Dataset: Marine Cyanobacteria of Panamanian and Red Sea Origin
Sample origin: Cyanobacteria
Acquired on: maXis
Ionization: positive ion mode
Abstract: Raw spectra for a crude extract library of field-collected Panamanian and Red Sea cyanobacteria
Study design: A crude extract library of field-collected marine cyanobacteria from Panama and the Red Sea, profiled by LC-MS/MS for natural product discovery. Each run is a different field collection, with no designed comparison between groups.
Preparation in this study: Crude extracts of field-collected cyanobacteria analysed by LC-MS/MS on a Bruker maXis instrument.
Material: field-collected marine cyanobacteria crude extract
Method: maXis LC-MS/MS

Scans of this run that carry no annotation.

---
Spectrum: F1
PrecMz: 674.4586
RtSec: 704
mz: [233.080, 237.073, 239.093, 261.073, 269.102, 279.088, 289.140, 297.098, 305.176, 562.330, 595.436, 617.402, 619.410, 671.460, 672.441, 672.487, 672.529, 674.456]
relInt: [56, 41, 20, 25, 19, 50, 21, 30, 21, 25, 21, 31, 23, 29, 41, 38, 25, 100]

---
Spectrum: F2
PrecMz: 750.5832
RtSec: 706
mz: [236.149, 456.358, 474.380, 475.380, 494.356, 496.361, 497.364, 512.356, 513.359, 514.355, 686.495, 703.490, 734.590, 735.593, 736.598, 746.498, 748.595, 750.587]
relInt: [37, 7, 32, 14, 6, 9, 11, 19, 6, 7, 7, 6, 47, 24, 13, 8, 7, 100]

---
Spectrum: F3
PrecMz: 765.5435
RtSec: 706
mz: [236.150, 259.087, 263.096, 265.105, 281.103, 474.375, 498.382, 500.395, 501.398, 510.338, 528.350, 645.430, 734.590, 750.591, 762.628, 763.462, 763.634, 765.546]
relInt: [33, 13, 9, 11, 9, 9, 9, 20, 19, 9, 11, 11, 9, 12, 31, 35, 23, 100]

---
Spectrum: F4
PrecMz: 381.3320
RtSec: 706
mz: [379.306, 381.332]
relInt: [3, 100]

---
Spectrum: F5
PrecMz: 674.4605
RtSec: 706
mz: [211.092, 215.070, 219.062, 221.079, 233.081, 237.074, 239.093, 251.086, 279.086, 297.101, 393.156, 505.275, 506.278, 617.404, 671.471, 672.453, 672.537, 674.457]
relInt: [13, 17, 21, 16, 15, 28, 27, 15, 27, 30, 14, 15, 17, 24, 30, 42, 20, 100]

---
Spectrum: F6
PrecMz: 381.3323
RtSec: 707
mz: [129.072, 159.118, 211.158, 331.275, 381.333]
relInt: [5, 3, 4, 4, 100]

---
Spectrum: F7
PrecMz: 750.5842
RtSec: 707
mz: [144.099, 233.171, 236.148, 406.329, 412.384, 457.372, 474.379, 475.380, 486.337, 496.359, 512.365, 734.587, 735.596, 736.599, 746.481, 747.664, 748.657, 750.587]
relInt: [5, 5, 12, 6, 6, 5, 35, 11, 10, 13, 13, 26, 9, 6, 6, 6, 6, 100]

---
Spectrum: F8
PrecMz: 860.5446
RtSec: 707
mz: [314.177, 321.132, 332.188, 339.146, 354.173, 360.178, 382.164, 400.178, 429.371, 430.379, 474.331, 688.391, 738.493, 799.514, 800.515, 801.532, 858.532, 860.550]
relInt: [11, 16, 24, 11, 11, 18, 10, 12, 17, 18, 11, 13, 10, 14, 20, 18, 78, 100]

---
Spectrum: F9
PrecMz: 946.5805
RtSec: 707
mz: [380.182, 400.229, 404.081, 404.207, 405.203, 422.214, 591.385, 592.386, 593.399, 594.406, 826.541, 835.454, 886.563, 888.569, 943.570, 943.709, 944.565, 946.591]
relInt: [7, 7, 6, 10, 7, 9, 100, 35, 20, 11, 7, 8, 7, 7, 6, 7, 18, 46]

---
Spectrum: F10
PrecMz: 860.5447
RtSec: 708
mz: [296.161, 321.137, 322.144, 332.185, 333.180, 340.141, 342.174, 360.180, 379.202, 418.191, 798.508, 800.535, 801.530, 802.533, 857.566, 857.693, 858.532, 860.547]
relInt: [9, 9, 8, 15, 8, 7, 7, 14, 9, 7, 8, 14, 9, 9, 8, 6, 40, 100]

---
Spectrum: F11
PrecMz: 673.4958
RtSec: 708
mz: [233.079, 237.074, 251.092, 274.122, 319.224, 375.253, 376.260, 456.299, 498.348, 529.372, 540.359, 559.343, 595.414, 597.432, 610.467, 670.503, 671.474, 673.503]
relInt: [17, 27, 19, 17, 30, 18, 18, 18, 19, 19, 17, 19, 17, 17, 29, 20, 48, 100]

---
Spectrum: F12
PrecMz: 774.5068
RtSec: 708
mz: [143.086, 277.106, 278.108, 288.162, 295.120, 296.120, 334.168, 351.181, 382.341, 514.370, 602.370, 714.497, 715.503, 717.453, 754.627, 760.607, 772.493, 774.511]
relInt: [13, 18, 17, 16, 18, 14, 13, 22, 13, 14, 14, 13, 12, 12, 14, 16, 43, 100]

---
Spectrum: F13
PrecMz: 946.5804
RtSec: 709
mz: [351.178, 365.149, 386.197, 398.258, 404.214, 444.194, 563.367, 591.385, 592.391, 593.400, 594.393, 639.435, 737.634, 780.485, 886.568, 943.690, 944.573, 946.588]
relInt: [7, 8, 8, 7, 18, 8, 9, 100, 45, 41, 9, 8, 7, 9, 8, 8, 31, 50]

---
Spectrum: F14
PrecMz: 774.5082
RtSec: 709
mz: [259.094, 260.165, 277.108, 288.156, 295.117, 334.167, 337.159, 351.180, 381.332, 514.379, 713.493, 714.496, 715.492, 717.456, 718.481, 771.533, 772.495, 774.514]
relInt: [8, 8, 17, 12, 16, 18, 8, 9, 11, 8, 9, 17, 11, 10, 11, 8, 36, 100]

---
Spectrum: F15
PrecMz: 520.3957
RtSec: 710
mz: [133.107, 149.096, 167.118, 190.119, 191.109, 191.129, 208.138, 237.113, 250.142, 251.145, 278.139, 296.150, 397.289, 408.281, 409.265, 488.445, 517.377, 520.402]
relInt: [7, 14, 5, 7, 10, 8, 10, 8, 27, 7, 7, 10, 6, 9, 5, 6, 10, 100]

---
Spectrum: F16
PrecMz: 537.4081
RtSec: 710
mz: [168.028, 253.121, 255.156, 271.151, 397.296, 437.237, 444.741, 518.439, 535.262, 535.400, 537.414]
relInt: [10, 8, 6, 9, 13, 6, 5, 6, 13, 6, 100]

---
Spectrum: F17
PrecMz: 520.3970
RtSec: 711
mz: [121.099, 149.096, 163.111, 190.123, 191.106, 192.110, 193.115, 204.146, 219.102, 221.096, 232.130, 236.128, 250.143, 278.139, 296.150, 397.297, 517.362, 520.399]
relInt: [3, 6, 7, 6, 11, 3, 3, 5, 5, 3, 6, 4, 41, 8, 9, 4, 6, 100]

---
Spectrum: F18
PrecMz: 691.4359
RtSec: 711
mz: [205.086, 206.094, 207.102, 223.096, 233.081, 234.087, 251.092, 252.094, 269.104, 325.164, 519.293, 520.307, 579.309, 631.424, 632.429, 688.468, 689.484, 691.439]
relInt: [18, 4, 5, 8, 8, 5, 33, 8, 6, 7, 10, 4, 10, 6, 5, 13, 12, 100]

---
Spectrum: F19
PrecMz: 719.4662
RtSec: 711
mz: [146.116, 175.134, 177.163, 203.178, 243.140, 284.129, 333.208, 380.320, 468.339, 477.321, 604.495, 607.339, 663.392, 715.485, 715.539, 716.481, 717.583, 719.469]
relInt: [9, 11, 10, 13, 10, 11, 11, 17, 11, 10, 10, 16, 16, 9, 21, 9, 10, 100]

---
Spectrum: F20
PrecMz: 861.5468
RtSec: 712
mz: [163.112, 378.186, 415.175, 416.177, 471.236, 472.238, 527.299, 528.302, 563.224, 637.298, 675.349, 693.361, 694.366, 731.417, 749.426, 750.427, 858.528, 861.548]
relInt: [30, 21, 100, 23, 92, 44, 93, 39, 22, 37, 22, 69, 31, 26, 85, 31, 25, 48]

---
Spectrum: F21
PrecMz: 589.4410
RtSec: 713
mz: [149.057, 156.073, 175.038, 186.092, 193.047, 195.067, 211.059, 213.075, 269.139, 287.149, 367.135, 399.275, 421.253, 477.315, 479.260, 533.380, 587.409, 589.442]
relInt: [7, 3, 3, 3, 4, 6, 6, 22, 4, 4, 4, 5, 5, 3, 8, 6, 4, 100]

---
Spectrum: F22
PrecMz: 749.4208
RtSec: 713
mz: [236.148, 288.156, 334.161, 408.238, 415.173, 456.365, 457.363, 471.237, 474.374, 496.354, 512.350, 513.362, 528.298, 569.529, 637.299, 732.434, 734.592, 735.604]
relInt: [60, 30, 26, 33, 49, 37, 40, 39, 100, 27, 41, 44, 25, 39, 29, 26, 71, 26]

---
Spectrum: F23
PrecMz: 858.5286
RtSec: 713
mz: [163.111, 415.174, 416.179, 471.238, 472.243, 527.299, 528.300, 563.227, 581.239, 637.301, 675.348, 693.363, 694.368, 731.416, 749.424, 750.427, 800.526, 858.533]
relInt: [25, 76, 24, 100, 21, 70, 25, 12, 17, 32, 15, 54, 17, 23, 41, 33, 16, 17]

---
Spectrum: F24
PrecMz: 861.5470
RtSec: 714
mz: [163.113, 219.174, 415.175, 416.179, 471.237, 472.240, 527.299, 528.304, 581.239, 637.301, 638.303, 675.352, 693.362, 694.367, 731.416, 749.425, 750.428, 861.549]
relInt: [28, 15, 93, 30, 100, 23, 86, 48, 25, 33, 14, 16, 69, 31, 23, 58, 25, 29]

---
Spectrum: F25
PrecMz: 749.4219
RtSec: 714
mz: [163.111, 236.151, 242.153, 334.165, 408.234, 415.174, 471.237, 474.381, 475.382, 480.378, 496.361, 512.356, 527.299, 581.235, 637.306, 734.594, 735.596, 746.518]
relInt: [58, 44, 35, 35, 36, 66, 61, 100, 45, 30, 29, 47, 59, 33, 30, 58, 43, 30]

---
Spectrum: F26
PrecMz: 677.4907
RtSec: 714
mz: [53.003, 171.065, 173.126, 229.162, 230.114, 293.171, 294.136, 294.183, 331.169, 392.278, 421.255, 593.282, 621.418, 664.607, 673.501, 674.460, 675.467, 677.496]
relInt: [7, 10, 6, 6, 6, 9, 9, 8, 7, 8, 7, 7, 6, 6, 7, 50, 20, 100]

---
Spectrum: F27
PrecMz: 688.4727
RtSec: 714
mz: [187.076, 205.086, 223.096, 233.081, 251.093, 252.094, 269.103, 307.154, 325.165, 407.171, 459.275, 519.291, 576.345, 579.315, 631.417, 632.412, 686.468, 688.475]
relInt: [7, 41, 22, 18, 100, 11, 17, 7, 16, 10, 8, 26, 7, 8, 26, 9, 16, 57]

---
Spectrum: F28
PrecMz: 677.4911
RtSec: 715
mz: [131.089, 142.060, 179.104, 181.049, 221.085, 230.124, 248.127, 256.126, 288.135, 293.175, 294.136, 335.221, 391.237, 421.254, 475.785, 674.456, 675.468, 677.496]
relInt: [6, 7, 9, 5, 8, 6, 8, 9, 6, 6, 16, 14, 6, 10, 6, 54, 40, 100]

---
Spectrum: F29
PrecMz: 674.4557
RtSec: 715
mz: [188.071, 205.087, 227.131, 251.090, 266.140, 284.164, 293.172, 294.133, 319.224, 335.220, 391.280, 421.256, 439.297, 477.318, 612.471, 671.487, 672.496, 674.460]
relInt: [9, 15, 9, 19, 19, 9, 21, 23, 12, 12, 17, 9, 16, 27, 9, 59, 20, 100]

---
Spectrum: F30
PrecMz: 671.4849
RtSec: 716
mz: [189.094, 205.086, 223.098, 233.078, 250.148, 251.093, 252.102, 269.102, 270.103, 293.176, 294.134, 319.225, 325.164, 326.168, 437.288, 497.302, 610.467, 671.485]
relInt: [18, 52, 23, 38, 22, 82, 22, 50, 21, 23, 35, 27, 100, 21, 24, 21, 26, 77]
